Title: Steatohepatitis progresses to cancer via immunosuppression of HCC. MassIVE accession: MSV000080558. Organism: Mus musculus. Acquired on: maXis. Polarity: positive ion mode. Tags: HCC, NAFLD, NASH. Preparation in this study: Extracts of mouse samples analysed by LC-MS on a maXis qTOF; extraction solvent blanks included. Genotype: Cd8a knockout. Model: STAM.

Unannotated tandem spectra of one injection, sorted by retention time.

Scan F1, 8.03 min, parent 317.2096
75.045 / 73, 113.128 / 50, 122.104 / 55, 134.944 / 50
147.117 / 52, 210.146 / 55, 223.071 / 79, 231.140 / 58
239.041 / 110, 250.109 / 84, 277.174 / 55, 278.176 / 87
282.288 / 92, 295.862 / 50, 296.185 / 84, 297.251 / 71
315.307 / 73, 317.209 / 1000

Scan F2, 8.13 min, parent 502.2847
327.287 / 103, 397.241 / 235, 398.243 / 101, 415.251 / 467
416.284 / 83, 433.262 / 560, 434.268 / 153, 435.263 / 76
451.275 / 1000, 452.276 / 269, 455.264 / 83, 479.270 / 475
480.267 / 59, 499.287 / 75, 499.330 / 64, 500.314 / 84
500.360 / 60, 500.398 / 69

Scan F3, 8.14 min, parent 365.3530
122.083 / 25, 151.124 / 300, 164.134 / 21, 165.141 / 33
229.131 / 31, 229.256 / 27, 264.265 / 39, 345.325 / 99
346.331 / 36, 347.276 / 22, 347.343 / 496, 348.345 / 100
362.819 / 30, 363.246 / 28, 363.296 / 31, 363.337 / 84
363.379 / 22, 365.352 / 1000

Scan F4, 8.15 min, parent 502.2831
124.039 / 84, 327.289 / 323, 397.240 / 126, 398.242 / 63
415.255 / 259, 416.256 / 100, 433.264 / 587, 434.262 / 146
435.270 / 74, 451.274 / 1000, 452.278 / 235, 453.286 / 73
461.265 / 72, 479.267 / 603, 480.276 / 165, 485.329 / 62
499.331 / 104, 499.370 / 63

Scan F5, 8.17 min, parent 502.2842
126.025 / 52, 327.292 / 276, 328.299 / 192, 397.242 / 152
415.251 / 305, 416.248 / 84, 433.263 / 368, 434.270 / 110
451.273 / 1000, 452.276 / 125, 461.266 / 78, 479.270 / 478
480.277 / 57, 485.340 / 58, 487.337 / 58, 499.327 / 80
499.399 / 51, 500.366 / 56

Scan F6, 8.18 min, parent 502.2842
184.071 / 85, 327.290 / 312, 328.291 / 127, 329.297 / 82
397.242 / 230, 398.248 / 91, 415.250 / 262, 416.253 / 88
433.263 / 797, 434.265 / 146, 451.273 / 1000, 452.281 / 267
479.272 / 389, 480.276 / 110, 481.290 / 106, 499.345 / 142
500.314 / 93, 500.381 / 179

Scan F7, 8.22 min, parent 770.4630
137.060 / 113, 145.061 / 365, 162.026 / 84, 310.084 / 88
403.363 / 77, 429.375 / 77, 446.375 / 113, 461.348 / 93
503.357 / 118, 520.389 / 106, 521.392 / 90, 623.409 / 621
624.409 / 98, 677.440 / 107, 752.449 / 1000, 753.458 / 340
754.456 / 100, 770.462 / 855

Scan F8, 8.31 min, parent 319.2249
95.086 / 51, 145.092 / 53, 147.030 / 87, 153.005 / 51
155.072 / 62, 166.203 / 62, 167.028 / 80, 173.115 / 71
173.893 / 78, 184.050 / 71, 214.193 / 69, 215.182 / 64
232.211 / 53, 272.093 / 99, 286.178 / 71, 311.148 / 69
317.162 / 97, 319.226 / 1000

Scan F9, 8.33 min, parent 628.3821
122.061 / 116, 126.024 / 86, 152.072 / 262, 162.114 / 140
188.098 / 160, 206.103 / 111, 220.035 / 194, 250.045 / 81
276.061 / 164, 544.341 / 815, 545.342 / 215, 546.350 / 134
574.346 / 185, 592.368 / 282, 593.357 / 87, 610.357 / 193
611.394 / 119, 628.380 / 1000

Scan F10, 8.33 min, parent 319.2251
84.080 / 56, 107.084 / 63, 119.873 / 94, 131.002 / 65
131.106 / 75, 167.079 / 77, 184.059 / 116, 191.181 / 56
199.067 / 63, 202.124 / 77, 210.128 / 87, 233.158 / 58
287.693 / 92, 299.222 / 63, 303.237 / 70, 317.050 / 63
317.686 / 61, 319.224 / 1000

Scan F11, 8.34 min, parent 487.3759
83.083 / 43, 139.151 / 35, 209.042 / 34, 215.129 / 41
251.204 / 48, 300.164 / 38, 318.323 / 39, 321.290 / 35
343.315 / 82, 355.222 / 34, 466.331 / 40, 467.321 / 34
467.401 / 34, 473.369 / 40, 484.335 / 184, 485.302 / 163
485.322 / 134, 487.373 / 1000

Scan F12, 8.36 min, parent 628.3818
122.057 / 178, 124.077 / 109, 140.071 / 159, 152.068 / 99
162.113 / 466, 170.080 / 141, 188.094 / 343, 220.038 / 382
276.063 / 107, 544.340 / 897, 545.331 / 183, 556.344 / 101
574.347 / 167, 592.364 / 287, 593.363 / 163, 610.368 / 120
626.410 / 97, 628.387 / 1000

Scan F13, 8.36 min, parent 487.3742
116.078 / 59, 121.065 / 96, 129.071 / 68, 160.120 / 68
161.097 / 98, 181.115 / 66, 187.017 / 63, 188.093 / 59
211.104 / 64, 235.183 / 63, 250.152 / 81, 323.121 / 61
343.314 / 140, 484.310 / 203, 485.315 / 362, 485.358 / 74
485.402 / 96, 487.376 / 1000

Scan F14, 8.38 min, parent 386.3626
95.085 / 48, 109.105 / 48, 121.094 / 45, 122.103 / 40
123.120 / 57, 130.122 / 114, 252.273 / 104, 270.284 / 124
282.283 / 371, 283.283 / 112, 300.293 / 632, 301.292 / 237
331.161 / 41, 340.208 / 41, 367.188 / 39, 369.310 / 62
371.733 / 42, 386.365 / 1000

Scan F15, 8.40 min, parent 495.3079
95.090 / 133, 98.985 / 350, 116.078 / 94, 123.117 / 112
129.069 / 167, 155.011 / 1000, 173.022 / 430, 229.050 / 821
247.060 / 156, 301.217 / 114, 327.289 / 455, 435.264 / 98
475.387 / 135, 476.381 / 133, 492.296 / 151, 492.357 / 178
493.390 / 245, 495.303 / 817

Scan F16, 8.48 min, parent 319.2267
75.043 / 76, 112.989 / 76, 131.001 / 128, 131.085 / 76
143.113 / 87, 151.098 / 157, 154.945 / 76, 161.064 / 79
184.050 / 82, 225.025 / 93, 237.748 / 120, 265.246 / 76
269.157 / 93, 272.171 / 105, 283.255 / 85, 317.211 / 96
317.686 / 79, 319.224 / 1000

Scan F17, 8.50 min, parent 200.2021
81.069 / 53, 84.081 / 67, 97.104 / 135, 107.949 / 58
137.969 / 67, 155.080 / 46, 163.020 / 29, 176.996 / 89
182.164 / 72, 188.126 / 58, 189.071 / 46, 195.965 / 48
200.202 / 1000

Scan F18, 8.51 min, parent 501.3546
174.101 / 57, 181.133 / 52, 199.129 / 68, 205.172 / 68
219.182 / 76, 247.052 / 61, 290.190 / 66, 291.152 / 73
327.289 / 286, 328.293 / 94, 443.249 / 53, 463.262 / 84
463.291 / 78, 481.354 / 81, 496.027 / 73, 498.326 / 116
499.327 / 667, 501.349 / 1000

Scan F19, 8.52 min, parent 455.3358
115.037 / 76, 116.042 / 29, 188.033 / 34, 275.166 / 22
339.227 / 26, 343.019 / 20, 395.267 / 21, 421.317 / 26
438.361 / 24, 439.714 / 20, 451.379 / 26, 452.276 / 36
452.375 / 71, 452.801 / 21, 453.275 / 50, 453.370 / 46
453.801 / 35, 455.336 / 1000

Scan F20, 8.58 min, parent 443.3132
119.086 / 35, 135.114 / 38, 157.068 / 36, 182.062 / 36
187.159 / 31, 188.110 / 37, 195.065 / 53, 197.082 / 34
263.237 / 31, 279.181 / 29, 301.692 / 29, 302.004 / 43
326.166 / 35, 339.215 / 38, 411.322 / 42, 423.243 / 61
441.309 / 51, 443.313 / 1000

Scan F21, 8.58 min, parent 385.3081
93.071 / 93, 117.069 / 108, 135.117 / 119, 147.118 / 221
149.135 / 113, 159.121 / 108, 161.137 / 93, 171.125 / 119
199.132 / 93, 201.167 / 183, 223.165 / 140, 229.193 / 137
249.189 / 93, 275.198 / 145, 324.728 / 108, 339.218 / 113
339.272 / 145, 385.310 / 1000

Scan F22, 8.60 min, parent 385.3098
81.074 / 161, 109.091 / 139, 147.116 / 270, 149.134 / 304
163.150 / 187, 164.146 / 135, 179.179 / 143, 201.172 / 304
213.162 / 139, 215.183 / 209, 230.194 / 165, 252.216 / 135
289.253 / 139, 300.289 / 322, 323.143 / 135, 339.269 / 304
340.286 / 200, 385.305 / 1000

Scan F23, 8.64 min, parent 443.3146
81.071 / 107, 85.030 / 107, 85.064 / 151, 133.100 / 120
160.117 / 93, 165.090 / 217, 175.151 / 110, 191.113 / 129
221.160 / 102, 275.145 / 105, 351.185 / 122, 377.206 / 107
423.365 / 95, 440.384 / 127, 441.269 / 134, 441.324 / 102
441.385 / 100, 443.316 / 1000

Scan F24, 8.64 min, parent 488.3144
85.099 / 117, 133.099 / 165, 141.072 / 91, 144.085 / 93
144.983 / 93, 163.072 / 112, 241.126 / 96, 339.208 / 96
377.267 / 96, 427.264 / 122, 445.267 / 495, 446.270 / 103
467.334 / 105, 473.349 / 93, 485.274 / 93, 485.354 / 452
486.327 / 246, 488.310 / 1000

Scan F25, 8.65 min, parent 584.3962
76.025 / 104, 137.062 / 123, 179.070 / 130, 203.146 / 128
291.230 / 132, 301.193 / 106, 354.700 / 113, 427.364 / 111
445.367 / 106, 461.341 / 149, 566.388 / 1000, 567.396 / 449
568.413 / 106, 574.382 / 118, 581.428 / 220, 582.358 / 97
582.394 / 163, 584.402 / 234

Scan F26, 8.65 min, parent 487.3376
155.011 / 132, 167.108 / 117, 176.996 / 129, 222.061 / 103
239.090 / 109, 261.149 / 103, 262.151 / 203, 391.246 / 146
443.313 / 212, 445.267 / 407, 453.330 / 112, 469.367 / 138
484.285 / 123, 484.361 / 112, 485.225 / 112, 485.319 / 859
485.356 / 730, 487.343 / 1000

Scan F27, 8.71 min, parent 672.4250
122.059 / 95, 147.118 / 211, 175.146 / 97, 188.091 / 120
189.162 / 149, 220.036 / 945, 250.049 / 156, 268.061 / 507
286.073 / 322, 304.082 / 547, 321.243 / 112, 341.315 / 91
369.358 / 93, 370.355 / 93, 669.427 / 130, 669.507 / 101
670.552 / 105, 672.422 / 1000

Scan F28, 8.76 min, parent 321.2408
135.116 / 28, 141.093 / 27, 153.079 / 33, 159.119 / 24
161.141 / 24, 195.175 / 26, 242.066 / 28, 253.116 / 37
260.124 / 28, 263.245 / 28, 273.247 / 37, 275.143 / 21
288.150 / 25, 292.278 / 33, 294.976 / 24, 311.199 / 26
319.221 / 21, 321.240 / 1000

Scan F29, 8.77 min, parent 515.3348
95.087 / 33, 119.088 / 41, 147.121 / 29, 149.128 / 31
249.186 / 26, 307.672 / 26, 341.303 / 88, 342.313 / 49
375.331 / 26, 435.333 / 28, 453.332 / 31, 462.261 / 34
477.432 / 27, 497.329 / 32, 499.384 / 29, 513.304 / 72
513.357 / 143, 515.334 / 1000

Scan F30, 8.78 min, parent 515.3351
118.033 / 39, 126.024 / 42, 194.077 / 37, 202.104 / 44
215.993 / 38, 227.186 / 37, 268.230 / 38, 313.139 / 37
341.301 / 126, 405.297 / 42, 440.694 / 38, 462.266 / 68
501.395 / 47, 508.342 / 38, 513.317 / 130, 513.359 / 202
513.425 / 48, 515.333 / 1000

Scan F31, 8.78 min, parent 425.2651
85.029 / 183, 105.076 / 74, 135.116 / 97, 165.090 / 654
196.042 / 99, 206.168 / 70, 219.142 / 72, 237.223 / 107
263.281 / 70, 337.170 / 87, 360.115 / 72, 367.285 / 89
387.318 / 97, 405.337 / 221, 407.332 / 78, 422.379 / 107
423.292 / 192, 425.267 / 1000

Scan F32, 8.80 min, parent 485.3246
109.099 / 90, 147.083 / 69, 190.136 / 80, 198.038 / 67
201.132 / 90, 235.098 / 71, 264.175 / 80, 322.194 / 65
427.257 / 78, 445.262 / 127, 465.357 / 123, 467.304 / 76
467.375 / 99, 469.342 / 82, 482.291 / 99, 482.360 / 76
483.312 / 246, 485.328 / 1000

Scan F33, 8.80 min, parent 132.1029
86.099 / 723, 132.103 / 1000

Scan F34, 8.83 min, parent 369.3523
82.074 / 111, 161.134 / 141, 165.091 / 111, 172.979 / 118
175.149 / 168, 187.137 / 118, 201.163 / 126, 204.989 / 130
227.073 / 160, 234.147 / 141, 243.214 / 160, 251.013 / 134
330.679 / 141, 349.278 / 271, 360.069 / 134, 367.269 / 225
367.328 / 225, 369.355 / 1000

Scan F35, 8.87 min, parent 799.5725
86.097 / 100, 145.100 / 54, 213.166 / 77, 245.151 / 67
337.257 / 148, 355.263 / 1000, 356.267 / 210, 358.134 / 58
373.281 / 122, 727.528 / 90, 745.525 / 95, 746.548 / 59
763.549 / 215, 781.569 / 165, 795.548 / 92, 796.551 / 57
797.460 / 58, 799.578 / 85

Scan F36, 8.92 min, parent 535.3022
145.099 / 76, 184.072 / 144, 192.914 / 88, 195.004 / 298
221.139 / 87, 237.173 / 66, 269.168 / 68, 341.310 / 217
443.246 / 80, 514.366 / 75, 517.393 / 73, 518.389 / 71
519.306 / 113, 519.382 / 80, 532.349 / 198, 533.297 / 147
533.370 / 485, 535.299 / 1000

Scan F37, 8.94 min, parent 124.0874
83.063 / 121, 124.089 / 1000

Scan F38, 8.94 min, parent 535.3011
105.043 / 86, 135.118 / 83, 148.004 / 88, 148.061 / 83
184.075 / 151, 195.001 / 158, 242.172 / 88, 246.230 / 86
341.298 / 95, 354.167 / 86, 374.767 / 110, 453.283 / 97
499.188 / 113, 532.365 / 291, 533.307 / 140, 533.341 / 169
533.388 / 439, 535.299 / 1000

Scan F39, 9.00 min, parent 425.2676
81.071 / 27, 85.029 / 421, 126.033 / 52, 137.133 / 35
165.089 / 39, 173.096 / 47, 248.145 / 84, 263.240 / 36
283.221 / 30, 288.928 / 27, 289.152 / 31, 369.300 / 92
374.252 / 43, 387.329 / 43, 405.304 / 36, 406.291 / 35
423.298 / 75, 425.266 / 1000

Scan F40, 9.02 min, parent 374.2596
81.068 / 202, 121.097 / 157, 122.103 / 153, 131.001 / 258
147.115 / 218, 149.015 / 149, 197.120 / 262, 221.118 / 181
263.164 / 137, 263.237 / 206, 287.206 / 141, 291.050 / 145
310.182 / 206, 337.204 / 311, 355.258 / 222, 357.280 / 185
372.295 / 161, 374.260 / 1000

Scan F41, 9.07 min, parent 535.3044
79.051 / 36, 189.135 / 46, 195.007 / 38, 264.110 / 37
341.305 / 57, 374.756 / 44, 401.268 / 37, 401.359 / 46
507.296 / 77, 514.297 / 49, 515.370 / 56, 517.387 / 38
531.777 / 37, 532.388 / 306, 533.328 / 85, 533.377 / 333
533.438 / 102, 535.303 / 1000

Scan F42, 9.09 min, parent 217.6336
81.069 / 122, 95.085 / 194, 98.974 / 48, 112.991 / 67
119.089 / 46, 123.113 / 65, 131.002 / 497, 149.012 / 463
161.133 / 101, 167.025 / 242, 174.104 / 53, 183.113 / 53
185.030 / 76, 195.177 / 53, 197.119 / 436, 197.242 / 72
206.101 / 67, 206.126 / 1000

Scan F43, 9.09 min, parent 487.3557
95.087 / 44, 149.135 / 54, 157.104 / 48, 175.076 / 44
219.131 / 43, 234.085 / 49, 235.094 / 46, 262.156 / 50
337.210 / 38, 381.311 / 41, 439.264 / 43, 444.188 / 55
453.322 / 36, 484.417 / 87, 485.287 / 552, 485.320 / 423
485.430 / 50, 487.354 / 1000

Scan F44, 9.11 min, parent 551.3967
137.131 / 45, 149.013 / 32, 197.123 / 53, 206.126 / 69
243.148 / 59, 319.193 / 60, 337.207 / 120, 338.201 / 33
355.210 / 41, 371.225 / 35, 374.259 / 1000, 374.759 / 341
375.261 / 118, 375.762 / 37, 394.769 / 37, 548.413 / 60
549.405 / 58, 551.395 / 83

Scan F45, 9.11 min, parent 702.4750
179.109 / 271, 184.074 / 136, 253.198 / 120, 269.160 / 115
337.253 / 338, 374.257 / 136, 392.286 / 149, 413.285 / 126
414.285 / 159, 551.410 / 120, 563.409 / 152, 592.385 / 333
648.440 / 214, 666.447 / 126, 684.475 / 161, 699.432 / 120
700.413 / 136, 702.483 / 1000

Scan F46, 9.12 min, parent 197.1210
81.071 / 270, 86.973 / 143, 95.084 / 270, 100.993 / 205
107.017 / 104, 107.088 / 107, 109.103 / 231, 112.994 / 127
123.119 / 117, 125.095 / 91, 131.001 / 449, 136.068 / 91
149.012 / 1000, 153.018 / 104, 153.048 / 94, 167.026 / 554
172.975 / 107, 197.120 / 739

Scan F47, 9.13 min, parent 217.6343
81.068 / 180, 85.064 / 43, 107.088 / 62, 109.100 / 48
112.991 / 57, 124.115 / 53, 131.001 / 689, 137.137 / 99
149.014 / 476, 149.127 / 92, 153.007 / 62, 163.159 / 57
167.024 / 291, 191.161 / 45, 197.118 / 878, 201.166 / 55
206.125 / 1000, 215.147 / 73

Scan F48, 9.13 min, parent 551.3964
170.096 / 36, 197.121 / 86, 243.141 / 57, 319.193 / 48
337.207 / 173, 338.210 / 89, 355.214 / 54, 374.205 / 47
374.259 / 1000, 374.760 / 484, 375.255 / 93, 378.260 / 37
548.327 / 37, 548.356 / 58, 548.403 / 66, 548.441 / 67
549.366 / 38, 551.400 / 130

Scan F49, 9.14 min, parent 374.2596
81.071 / 76, 95.087 / 68, 97.097 / 70, 131.003 / 265
133.104 / 62, 149.011 / 83, 153.125 / 68, 206.129 / 83
235.180 / 73, 265.200 / 68, 319.196 / 159, 320.196 / 102
327.267 / 62, 337.204 / 507, 355.217 / 233, 355.252 / 65
357.274 / 89, 374.264 / 1000

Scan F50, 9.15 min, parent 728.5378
197.123 / 173, 289.184 / 151, 337.203 / 465, 338.217 / 141
357.250 / 106, 370.716 / 111, 374.258 / 1000, 374.758 / 583
375.266 / 344, 377.266 / 960, 378.270 / 171, 551.395 / 505
551.891 / 450, 552.394 / 141, 577.347 / 111, 681.478 / 116
724.446 / 116, 725.457 / 590

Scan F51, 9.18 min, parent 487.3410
148.999 / 60, 159.121 / 47, 195.125 / 44, 197.079 / 75
201.092 / 46, 212.234 / 50, 233.213 / 51, 234.089 / 54
319.189 / 54, 350.209 / 55, 471.345 / 121, 484.311 / 73
484.372 / 58, 484.403 / 170, 485.223 / 98, 485.323 / 671
485.401 / 46, 487.346 / 1000

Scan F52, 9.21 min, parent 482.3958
180.105 / 24, 194.121 / 29, 206.120 / 88, 207.123 / 42
246.231 / 24, 308.329 / 26, 309.335 / 29, 337.271 / 32
340.749 / 29, 446.334 / 24, 464.353 / 28, 465.249 / 31
479.327 / 77, 479.369 / 37, 480.282 / 60, 480.317 / 67
480.385 / 367, 482.399 / 1000

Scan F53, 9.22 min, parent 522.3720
83.087 / 124, 91.055 / 70, 125.135 / 55, 142.026 / 1000
143.029 / 62, 147.119 / 68, 159.121 / 62, 197.097 / 58
205.045 / 59, 255.212 / 59, 302.201 / 59, 311.271 / 60
381.348 / 76, 389.334 / 57, 395.483 / 57, 503.315 / 60
519.353 / 111, 520.410 / 84

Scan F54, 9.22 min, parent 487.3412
133.105 / 47, 159.113 / 49, 234.085 / 81, 285.277 / 52
287.075 / 45, 344.269 / 57, 345.270 / 47, 359.218 / 52
365.236 / 61, 449.352 / 53, 472.347 / 44, 473.362 / 52
484.300 / 44, 484.335 / 53, 484.402 / 147, 485.323 / 872
485.405 / 66, 487.341 / 1000

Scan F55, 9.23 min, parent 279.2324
79.053 / 98, 81.068 / 173, 93.070 / 206, 95.084 / 397
109.099 / 93, 115.073 / 107, 123.115 / 383, 128.073 / 150
165.164 / 201, 189.008 / 89, 195.146 / 178, 208.050 / 126
213.129 / 122, 219.216 / 93, 223.168 / 126, 244.158 / 84
265.217 / 122, 279.236 / 1000

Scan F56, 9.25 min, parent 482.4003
165.092 / 22, 165.161 / 16, 180.105 / 14, 194.119 / 61
206.119 / 52, 217.167 / 15, 220.134 / 16, 260.153 / 19
342.287 / 19, 346.199 / 15, 383.350 / 15, 463.354 / 31
479.065 / 14, 479.280 / 26, 479.333 / 36, 480.292 / 35
480.382 / 163, 482.399 / 1000

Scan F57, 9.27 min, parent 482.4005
184.081 / 18, 194.116 / 45, 203.147 / 18, 205.125 / 25
206.120 / 81, 220.131 / 41, 297.860 / 20, 335.235 / 17
425.343 / 18, 438.368 / 25, 443.345 / 18, 463.340 / 26
465.385 / 27, 479.269 / 38, 479.332 / 28, 480.277 / 18
480.381 / 148, 482.399 / 1000

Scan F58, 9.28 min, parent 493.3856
83.083 / 243, 125.064 / 219, 131.087 / 306, 140.068 / 238
155.009 / 908, 173.021 / 374, 223.171 / 228, 229.053 / 840
266.087 / 272, 347.294 / 209, 449.281 / 214, 457.372 / 248
473.361 / 485, 475.375 / 631, 490.352 / 281, 490.427 / 233
491.369 / 1000, 493.379 / 272

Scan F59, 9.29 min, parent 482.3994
95.085 / 19, 142.173 / 22, 182.125 / 31, 194.118 / 71
196.133 / 20, 206.118 / 84, 207.123 / 32, 208.134 / 19
213.093 / 17, 220.135 / 33, 245.154 / 19, 302.676 / 23
366.363 / 19, 479.323 / 37, 480.383 / 145, 480.451 / 18
480.828 / 24, 482.399 / 1000

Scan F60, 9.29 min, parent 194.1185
107.050 / 64, 135.055 / 167, 136.089 / 49, 170.978 / 39
194.120 / 1000

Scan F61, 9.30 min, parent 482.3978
139.038 / 22, 165.094 / 54, 188.090 / 26, 194.120 / 104
196.130 / 35, 206.119 / 66, 207.131 / 36, 208.134 / 40
220.132 / 39, 222.149 / 27, 258.157 / 32, 259.164 / 22
440.329 / 19, 479.304 / 20, 479.385 / 44, 480.272 / 41
480.389 / 91, 482.398 / 1000

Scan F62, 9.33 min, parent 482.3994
97.094 / 43, 179.069 / 44, 184.074 / 31, 194.120 / 72
196.133 / 32, 206.121 / 56, 208.140 / 28, 220.135 / 44
258.160 / 43, 362.222 / 31, 445.036 / 28, 447.343 / 45
468.381 / 38, 479.312 / 52, 480.288 / 32, 480.319 / 58
480.388 / 161, 482.401 / 1000

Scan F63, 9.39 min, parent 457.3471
83.087 / 77, 115.037 / 135, 149.030 / 74, 181.063 / 84
197.081 / 72, 212.112 / 84, 230.141 / 98, 261.167 / 81
298.251 / 74, 308.253 / 112, 325.304 / 93, 331.219 / 128
386.221 / 74, 394.349 / 140, 415.233 / 205, 416.233 / 91
455.315 / 251, 457.350 / 1000

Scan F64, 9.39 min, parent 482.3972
179.069 / 34, 180.105 / 27, 194.120 / 52, 206.118 / 57
208.137 / 33, 220.132 / 24, 223.060 / 25, 258.150 / 17
260.174 / 18, 262.154 / 20, 299.071 / 30, 423.278 / 18
461.820 / 17, 479.281 / 31, 479.363 / 26, 480.316 / 21
480.384 / 49, 482.398 / 1000

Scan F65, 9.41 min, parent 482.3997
133.103 / 19, 135.121 / 23, 138.090 / 16, 194.120 / 53
206.117 / 91, 208.133 / 46, 224.151 / 17, 225.043 / 37
299.060 / 17, 313.099 / 20, 324.167 / 17, 350.265 / 28
449.348 / 17, 479.336 / 22, 480.245 / 17, 480.317 / 34
480.388 / 63, 482.400 / 1000

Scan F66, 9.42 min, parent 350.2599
112.030 / 740, 121.105 / 133, 131.001 / 186, 135.083 / 101
139.148 / 112, 141.022 / 95, 149.014 / 249, 197.087 / 101
223.051 / 323, 231.124 / 163, 231.142 / 142, 232.139 / 139
266.163 / 98, 295.196 / 118, 331.217 / 314, 331.295 / 109
348.297 / 112, 350.257 / 1000

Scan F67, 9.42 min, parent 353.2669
112.028 / 170, 113.029 / 88, 135.085 / 109, 142.051 / 92
169.013 / 126, 174.132 / 112, 183.102 / 92, 201.163 / 116
221.121 / 88, 223.099 / 105, 232.154 / 95, 234.163 / 109
245.137 / 156, 263.211 / 88, 350.753 / 184, 351.254 / 255
351.762 / 143, 353.264 / 1000

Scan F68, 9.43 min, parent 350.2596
95.092 / 211, 112.028 / 859, 112.081 / 336, 149.018 / 648
150.122 / 375, 153.054 / 211, 165.158 / 227, 223.049 / 430
231.146 / 1000, 289.291 / 219, 295.190 / 203, 313.208 / 445
327.171 / 375, 331.217 / 672, 341.786 / 234, 348.248 / 391
348.355 / 195, 350.259 / 938

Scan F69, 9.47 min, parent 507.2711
81.076 / 26, 123.014 / 26, 142.026 / 334, 147.084 / 23
161.133 / 25, 175.150 / 26, 293.146 / 25, 369.356 / 198
370.355 / 42, 428.208 / 24, 443.359 / 25, 473.376 / 30
489.339 / 23, 504.331 / 62, 504.371 / 47, 505.349 / 162
505.435 / 22, 507.271 / 1000

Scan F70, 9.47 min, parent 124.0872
123.116 / 94, 123.756 / 73, 124.040 / 224, 124.087 / 1000
124.272 / 57, 124.372 / 45

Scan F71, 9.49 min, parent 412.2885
85.104 / 173, 104.049 / 380, 109.105 / 162, 133.034 / 654
143.113 / 162, 149.099 / 184, 150.057 / 1000, 245.223 / 173
263.243 / 224, 270.117 / 168, 310.318 / 313, 313.209 / 274
324.934 / 201, 349.728 / 196, 364.283 / 229, 389.258 / 168
410.398 / 162, 412.292 / 877

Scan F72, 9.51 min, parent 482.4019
124.121 / 35, 134.083 / 36, 179.069 / 74, 194.118 / 129
197.082 / 75, 206.120 / 108, 219.173 / 34, 239.169 / 46
258.159 / 94, 367.332 / 37, 456.271 / 39, 463.396 / 49
464.405 / 46, 479.268 / 71, 479.314 / 84, 479.415 / 41
480.319 / 115, 482.398 / 1000

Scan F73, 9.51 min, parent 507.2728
142.026 / 715, 213.101 / 56, 279.236 / 64, 355.322 / 57
369.345 / 158, 378.315 / 58, 408.364 / 58, 473.370 / 74
475.334 / 90, 493.397 / 73, 500.819 / 54, 504.328 / 124
504.403 / 177, 504.832 / 64, 505.247 / 114, 505.358 / 252
505.445 / 85, 507.271 / 1000

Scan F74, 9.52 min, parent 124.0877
83.060 / 48, 124.087 / 1000
